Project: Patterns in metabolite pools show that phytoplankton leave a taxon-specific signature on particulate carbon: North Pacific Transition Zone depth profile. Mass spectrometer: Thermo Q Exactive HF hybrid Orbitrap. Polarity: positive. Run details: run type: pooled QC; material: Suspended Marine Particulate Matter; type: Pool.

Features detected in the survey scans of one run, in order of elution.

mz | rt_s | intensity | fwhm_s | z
131.162 | 421 | 4.9e4 | 13 | -
108.056 | 421 | 4.0e4 | 10 | -
219.124 | 421 | 3.5e4 | 16 | -
94.041 | 421 | 3.3e4 | 9 | -
323.139 | 422 | 2.8e5 | 13 | 1
123.056 | 422 | 5.2e4 | 16 | -
332.186 | 422 | 3.9e4 | 13 | -
134.033 | 423 | 9.4e4 | 12 | -
107.050 | 423 | 4.3e4 | 10 | -
365.159 | 423 | 3.6e4 | 14 | -
198.124 | 423 | 9.0e4 | 33 | -
278.212 | 423 | 6.6e4 | 16 | -
399.911 | 423 | 5.9e4 | 22 | -
102.075 | 423 | 5.7e4 | 23 | -
122.097 | 423 | 4.4e4 | 15 | -
202.108 | 423 | 4.3e4 | 20 | -
216.124 | 423 | 4.2e4 | 21 | -
152.118 | 423 | 3.9e4 | 14 | -
387.141 | 423 | 3.6e4 | 9 | -
237.123 | 423 | 3.4e4 | 11 | -
336.148 | 423 | 3.3e4 | 8 | -
382.082 | 424 | 8.1e4 | 17 | -
148.097 | 424 | 7.1e4 | 59 | -
173.129 | 424 | 5.5e4 | 23 | -
158.081 | 424 | 5.0e4 | 21 | -
277.199 | 424 | 4.4e4 | 17 | -
510.706 | 424 | 3.6e4 | 10 | -
75.056 | 425 | 9.6e4 | 22 | -
82.053 | 425 | 4.6e4 | 21 | -
203.129 | 425 | 3.4e4 | 7 | -
120.081 | 426 | 4.6e4 | 14 | -
195.123 | 426 | 4.5e4 | 14 | -
100.059 | 426 | 4.3e4 | 19 | -
204.113 | 426 | 4.2e4 | 13 | -
196.108 | 427 | 8.8e4 | 22 | -
184.108 | 427 | 4.7e4 | 23 | -
153.066 | 427 | 3.9e4 | 16 | -
130.050 | 428 | 9.2e4 | 16 | -
172.133 | 428 | 6.8e4 | 22 | -
152.047 | 428 | 6.0e4 | 19 | -
